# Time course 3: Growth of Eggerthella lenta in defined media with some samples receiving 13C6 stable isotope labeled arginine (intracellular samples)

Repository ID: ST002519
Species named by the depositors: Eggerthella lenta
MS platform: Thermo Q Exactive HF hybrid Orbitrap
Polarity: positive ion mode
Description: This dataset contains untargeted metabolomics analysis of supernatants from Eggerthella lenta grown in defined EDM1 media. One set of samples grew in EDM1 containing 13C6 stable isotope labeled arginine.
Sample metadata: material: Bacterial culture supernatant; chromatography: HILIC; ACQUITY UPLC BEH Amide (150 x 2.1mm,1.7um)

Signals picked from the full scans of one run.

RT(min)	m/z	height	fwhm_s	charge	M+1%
3.14	77.039	6.2e5	7	-	-
3.14	115.964	1.1e5	53	-	-
3.15	142.004	1.4e5	8	-	-
3.15	96.961	1.1e5	8	-	-
3.15	394.352	4.2e4	14	-	-
3.16	103.087	1.9e5	73	-	-
3.16	214.971	1.4e5	17	-	-
3.16	144.989	9.0e4	17	-	-
3.16	195.123	8.8e4	63	-	-
3.16	141.967	7.9e4	11	-	-
3.16	141.928	6.8e4	27	-	-
3.16	233.122	5.5e4	77	-	-
3.16	230.248	5.0e4	24	-	-
3.16	196.943	4.5e4	16	-	-
3.17	214.143	1.7e5	11	-	-
3.17	182.972	7.1e4	16	-	-
3.17	432.823	4.5e4	16	-	-
3.18	214.130	5.3e4	12	-	-
3.19	214.148	2.7e5	23	-	-
3.19	197.168	1.1e5	27	-	-
3.19	183.985	1.1e5	10	-	-
3.19	202.090	9.6e4	8	-	-
3.19	141.990	7.0e4	29	-	-
3.19	157.170	5.6e4	14	-	-
3.19	363.790	4.2e4	28	-	-
3.20	214.116	1.4e5	4	-	-
3.20	214.055	1.2e5	4	-	-
3.20	214.123	9.1e4	11	-	-
3.20	214.119	8.9e4	14	-	-
3.20	196.151	6.0e4	9	-	-
3.21	196.156	9.7e4	9	-	-
3.21	196.119	6.4e4	11	-	-
3.21	214.050	4.8e4	5	-	-
3.21	158.019	4.8e4	7	-	-
3.21	179.064	4.3e4	23	-	-
3.22	140.967	4.7e4	11	-	-
3.23	99.013	5.5e4	13	-	-
3.23	187.144	4.6e4	14	-	-
3.23	258.886	4.6e4	46	-	-
3.24	214.033	3.0e5	36	-	-
3.24	200.074	4.3e4	15	-	-
3.25	154.123	4.2e4	20	-	-
3.26	182.999	6.1e4	10	-	-
3.26	84.045	4.6e4	30	-	-
3.28	214.133	5.6e4	8	-	-
3.28	214.211	4.4e4	35	-	-
3.30	182.995	1.7e5	14	-	-
3.30	142.004	1.6e5	10	-	-
3.30	215.105	1.1e5	5	-	-
3.30	198.196	9.1e4	22	-	-
3.30	220.118	8.0e4	7	-	-
3.30	336.311	4.4e4	4	-	-
3.31	75.100	6.4e5	15	-	-
3.31	198.177	2.6e5	9	-	-
3.31	103.087	2.1e5	56	-	-
3.31	74.094	1.3e5	7	-	-
3.31	171.084	1.3e5	24	-	-
3.31	144.975	7.6e4	14	-	-
3.31	197.001	7.3e4	4	-	-
3.31	99.969	5.6e4	10	-	-
3.31	74.109	4.3e4	40	-	-
3.32	96.961	1.2e5	10	-	-
3.32	144.989	7.1e4	14	-	-
3.32	90.507	5.1e4	4	-	-
3.32	100.077	4.1e4	5	-	-
3.33	141.953	2.0e5	8	-	-
3.33	214.050	4.9e4	5	-	-
3.33	434.822	4.4e4	10	-	-
3.33	182.154	4.4e4	20	-	-
3.34	176.144	5.2e4	10	-	-
3.35	110.020	4.0e5	65	-	-
3.35	152.071	7.9e4	19	-	-
3.35	237.006	5.9e4	4	-	-
3.36	99.014	8.2e4	12	-	-
3.36	196.120	7.5e4	12	-	-
3.38	214.112	1.8e5	9	-	-
3.39	214.071	3.2e5	2	-	-
3.39	103.131	5.0e4	12	-	-
3.41	157.097	4.5e4	12	-	-
3.41	146.988	4.4e4	10	-	-
3.42	102.128	6.8e5	15	-	-
3.42	215.105	9.7e4	5	-	-
3.42	217.098	5.4e4	41	-	-
3.42	228.008	4.5e4	8	-	-
3.42	248.863	4.1e4	6	-	-
3.43	198.177	2.6e5	9	-	-
3.43	141.952	2.2e5	15	-	-
3.43	182.976	1.5e5	10	-	-
3.43	183.985	1.4e5	9	-	-
3.43	196.221	6.8e4	23	-	-
3.43	223.054	6.0e4	95	-	-
3.43	183.032	4.8e4	16	-	-
3.45	182.994	1.8e5	18	-	-
3.45	139.050	1.7e5	14	-	-
3.45	197.168	1.1e5	32	-	-
3.45	196.156	9.0e4	7	-	-
3.45	117.074	4.4e4	5	-	-
3.46	214.029	2.1e5	5	-	-
3.46	226.217	2.0e5	274	-	-
3.46	215.105	1.0e5	4	-	-
3.47	77.039	6.3e5	20	-	-
3.47	214.148	2.6e5	21	-	-
3.47	99.014	5.8e4	4	-	-
3.47	140.967	5.8e4	20	-	-
3.47	117.139	4.5e4	24	-	-
3.47	136.076	4.4e4	71	-	-
3.47	184.540	4.1e4	13	-	-
3.48	142.004	1.7e5	13	-	-
3.48	141.953	1.7e5	12	-	-
3.48	137.107	6.2e4	11	-	-
3.48	238.123	5.2e4	6	-	-
3.49	74.099	8.6e4	10	-	-
3.50	182.968	4.9e4	9	-	-
3.53	407.823	5.2e4	12	-	-
3.54	72.081	6.8e5	5	-	-
3.54	182.975	1.5e5	9	-	-
3.54	206.154	7.4e4	7	-	-
3.54	99.014	5.3e4	4	-	-
3.55	214.123	8.1e4	10	-	-
3.55	214.051	7.9e4	6	-	-
3.56	215.109	4.5e4	5	-	-
3.56	144.986	1.5e5	2	-	-
3.56	213.213	1.4e5	11	-	-
3.56	143.154	4.6e4	43	-	-
3.58	100.932	2.3e5	33	-	-
3.58	187.981	4.3e4	8	-	-
3.58	228.008	4.3e4	5	-	-
3.59	72.937	6.3e5	45	-	-
3.59	212.103	9.1e4	9	-	-
3.59	196.154	8.8e4	12	-	-
3.59	196.150	5.0e4	5	-	-
3.60	152.107	2.9e5	11	-	-
3.60	214.112	2.3e5	5	-	-
3.62	198.177	2.7e5	13	-	-
3.62	196.159	2.5e5	150	-	-
3.62	150.055	2.5e5	8	1	11
3.62	141.952	1.9e5	13	-	-
3.62	182.976	1.6e5	9	-	-
3.62	156.138	1.1e5	18	-	-
3.63	99.013	5.3e4	5	-	-
3.64	213.207	7.8e4	12	-	-
3.65	196.222	5.5e4	4	-	-
3.65	99.969	4.9e4	12	-	-
3.65	77.999	4.4e4	17	-	-
3.67	77.039	5.8e5	4	-	-
3.67	74.098	2.6e5	3	-	-
3.67	196.178	2.3e5	26	-	-
3.67	253.191	1.3e5	6	-	-
3.67	144.988	7.0e4	25	-	-
3.67	141.969	5.7e4	22	-	-
3.67	72.081	6.5e5	5	-	-
3.67	277.860	4.9e4	55	-	-
3.67	343.212	4.7e4	12	-	-
3.69	196.180	2.2e5	10	-	-
3.69	230.247	4.6e4	5	-	-
3.69	99.014	4.5e4	5	-	-
3.69	110.522	4.1e4	3	-	-
3.69	178.123	5.2e4	9	-	-
3.71	214.150	2.0e5	11	-	-
3.72	60.045	5.2e5	44	-	-
3.72	214.122	9.6e4	4	-	-
3.72	183.030	5.6e4	19	-	-
3.73	214.056	7.1e4	8	-	-
3.73	200.074	4.2e4	24	-	-
3.74	77.039	5.5e5	10	-	-
3.74	196.183	9.6e4	70	-	-
3.74	182.998	6.8e4	17	-	-
3.74	215.109	5.5e4	5	-	-
3.74	355.877	4.6e4	72	-	-
3.76	214.120	1.1e5	15	-	-
3.76	144.989	7.4e4	34	-	-
3.76	141.989	5.7e4	26	-	-
3.76	213.981	5.3e4	9	-	-
3.76	140.967	5.2e4	5	-	-
3.76	214.133	5.0e4	4	-	-
3.76	213.973	4.5e4	10	-	-
3.77	214.147	2.7e5	4	-	-
3.77	175.108	2.1e5	8	-	-
3.77	142.004	1.7e5	13	-	-
3.77	215.105	9.9e4	9	-	-
3.77	196.219	6.7e4	25	-	-
3.77	275.033	6.5e4	8	-	-
3.78	270.054	1.0e5	8	-	-
3.81	214.977	8.6e4	17	-	-
3.81	147.095	4.3e4	12	-	-
3.82	196.156	1.0e5	11	-	-
3.84	214.145	2.7e5	12	-	-
3.84	96.961	1.1e5	17	-	-
3.84	313.143	6.4e4	9	-	-
3.84	140.967	5.3e4	15	-	-
3.84	218.091	5.1e4	21	-	-
3.85	101.079	1.7e5	312	-	-
3.85	217.098	6.0e4	36	-	-
3.86	158.154	1.0e5	163	-	-
3.86	170.154	4.5e4	10	-	-
3.87	88.076	5.7e5	109	-	-
3.87	141.953	1.7e5	16	-	-
3.87	182.976	1.4e5	8	-	-
3.87	214.059	8.0e4	9	-	-
3.87	188.129	5.8e4	17	-	-
